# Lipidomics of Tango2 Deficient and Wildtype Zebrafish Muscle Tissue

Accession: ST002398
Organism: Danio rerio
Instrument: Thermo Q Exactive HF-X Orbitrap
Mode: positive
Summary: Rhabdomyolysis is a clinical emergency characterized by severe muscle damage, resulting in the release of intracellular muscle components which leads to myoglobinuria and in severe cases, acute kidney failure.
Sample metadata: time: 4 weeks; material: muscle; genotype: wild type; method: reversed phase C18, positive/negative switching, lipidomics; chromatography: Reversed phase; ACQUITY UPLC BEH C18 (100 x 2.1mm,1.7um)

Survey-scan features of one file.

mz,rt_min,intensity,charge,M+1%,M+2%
652.660,13.48,1.1e7,1,49,-
696.686,13.48,9.5e6,1,46,-
634.650,13.48,5.8e6,-,-,-
831.688,13.48,4.4e6,1,63,-
978.756,13.50,4.8e6,1,60,-
940.799,13.50,3.4e6,-,-,-
1133.315,13.50,2.9e6,1,43,-
808.650,13.50,2.0e6,-,-,-
505.425,13.50,1.8e6,-,-,-
836.735,13.50,1.5e6,-,-,-
948.766,13.52,3.3e7,-,-,-
881.721,13.52,2.7e7,1,79,-
926.759,13.52,2.5e7,1,64,-
802.693,13.52,1.9e7,1,58,-
934.786,13.52,1.3e7,1,63,25
890.778,13.52,8.7e6,1,60,-
1068.803,13.52,6.2e6,1,81,-
976.831,13.52,4.3e6,1,92,-
591.499,13.52,4.1e6,1,41,-
615.499,13.52,4.1e6,-,-,-
613.482,13.52,4.0e6,-,-,-
974.822,13.52,3.6e6,-,-,-
1773.408,13.52,2.6e6,-,-,-
781.632,13.52,2.2e6,-,-,-
793.633,13.52,2.1e6,-,-,-
805.634,13.52,1.7e6,-,-,-
567.441,13.54,2.7e7,1,40,-
776.677,13.54,8.4e6,1,55,-
864.765,13.54,4.8e6,1,46,-
617.457,13.54,4.1e6,-,-,-
687.629,13.54,2.7e6,-,-,-
953.776,13.54,2.2e6,-,-,-
628.639,13.54,2.0e6,-,-,-
947.710,13.57,3.0e7,1,67,-
645.488,13.57,2.1e7,1,48,-
963.684,13.57,1.4e7,1,56,-
998.782,13.57,5.8e6,1,86,-
218.864,13.57,4.7e6,-,-,-
1131.855,13.57,3.6e6,-,-,-
985.804,13.57,2.6e6,-,-,-
